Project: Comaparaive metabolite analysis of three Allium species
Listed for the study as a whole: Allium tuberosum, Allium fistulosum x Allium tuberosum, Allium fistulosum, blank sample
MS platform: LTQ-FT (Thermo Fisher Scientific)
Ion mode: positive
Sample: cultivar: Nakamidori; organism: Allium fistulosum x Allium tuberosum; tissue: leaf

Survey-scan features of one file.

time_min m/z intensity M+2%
41.04 810.937 3.9e4 -
41.07 812.420 2.3e4 -
41.10 558.586 2.4e4 -
41.13 540.939 2.3e4 -
41.16 142.097 2.0e4 -
41.20 810.902 8.0e4 -
41.26 315.089 5.1e4 -
41.26 463.122 2.3e4 -
41.26 1469.763 2.0e4 -
41.26 558.921 1.9e4 -
41.26 1120.728 1.7e4 -
41.26 215.849 1.7e4 -
41.29 480.158 4.8e4 -
41.32 881.387 3.6e4 -
41.32 1056.561 2.0e4 -
41.32 414.064 1.6e4 -
41.35 236.184 7.7e4 -
41.35 810.880 3.3e4 -
41.35 415.018 2.3e4 -
41.38 297.083 4.6e4 -
41.38 389.116 3.5e4 -
41.38 756.110 3.0e4 -
41.38 1101.666 1.9e4 -
41.38 379.043 1.6e4 -
41.38 406.138 1.5e4 -
41.40 390.112 1.1e5 -
41.40 519.139 2.6e4 -
41.43 309.998 3.1e4 -
41.46 376.031 3.6e4 -
41.46 1057.346 2.1e4 -
41.48 600.424 3.6e4 -
41.48 599.430 3.5e4 -
41.48 308.001 3.2e4 -
41.48 540.605 1.9e4 -
41.48 810.842 1.9e4 -
41.54 142.098 1.7e4 -
41.56 810.341 2.1e4 -
41.59 378.040 4.2e4 -
41.59 253.086 2.1e4 -
41.62 224.012 5.2e4 -
41.62 519.139 2.6e4 -
41.62 625.277 1.7e4 -
41.62 811.388 1.6e4 -
41.65 810.433 5.5e4 -
41.65 1125.686 1.6e4 -
41.68 925.391 1.8e4 -
41.71 236.184 7.1e4 -
41.71 247.572 4.8e4 -
41.71 463.137 2.9e4 -
41.71 551.312 2.7e4 -
41.71 540.605 2.3e4 -
41.71 610.306 2.2e4 -
41.71 609.240 2.0e4 -
41.71 818.414 1.7e4 -
41.74 390.112 1.1e5 -
41.74 464.131 7.1e4 -
41.74 610.275 5.8e4 -
41.77 315.089 4.9e4 -
41.77 629.148 3.2e4 -
41.77 378.029 2.8e4 -
41.77 142.098 1.7e4 -
41.80 338.109 2.6e4 -
41.83 395.069 5.5e4 -
41.83 629.194 3.1e4 -
41.83 593.159 2.7e4 -
41.83 470.358 2.3e4 -
41.83 626.095 2.2e4 -
41.83 1057.596 1.8e4 -
41.86 810.400 1.1e5 -
41.86 259.097 3.0e4 -
41.86 1133.745 2.5e4 -
41.86 371.101 1.6e4 -
41.89 617.420 2.0e4 -
41.92 469.354 6.7e4 -
41.92 382.030 3.6e4 -
41.92 962.046 3.2e4 -
41.92 609.240 1.8e4 -
41.92 269.813 1.6e4 -
41.92 811.376 1.6e4 -
41.95 1408.458 4.0e4 -
41.95 297.083 3.8e4 -
41.98 682.091 4.3e4 -
41.98 741.527 2.2e4 -
41.98 818.916 1.8e4 -
41.98 1101.666 1.7e4 -
42.02 1056.594 1.0e5 -
42.02 249.206 3.2e4 -
42.05 236.184 6.7e4 -
42.05 318.090 2.2e4 -
42.08 409.031 2.7e4 -
42.08 856.259 2.6e4 -
42.08 142.098 1.7e4 -
42.11 269.809 2.0e4 -
42.11 609.240 1.9e4 -
42.15 264.090 2.6e4 -
42.15 489.037 2.6e4 -
42.15 359.750 2.1e4 -
42.18 376.032 3.2e4 -
42.18 316.089 1.6e4 -
42.21 308.001 2.5e4 -
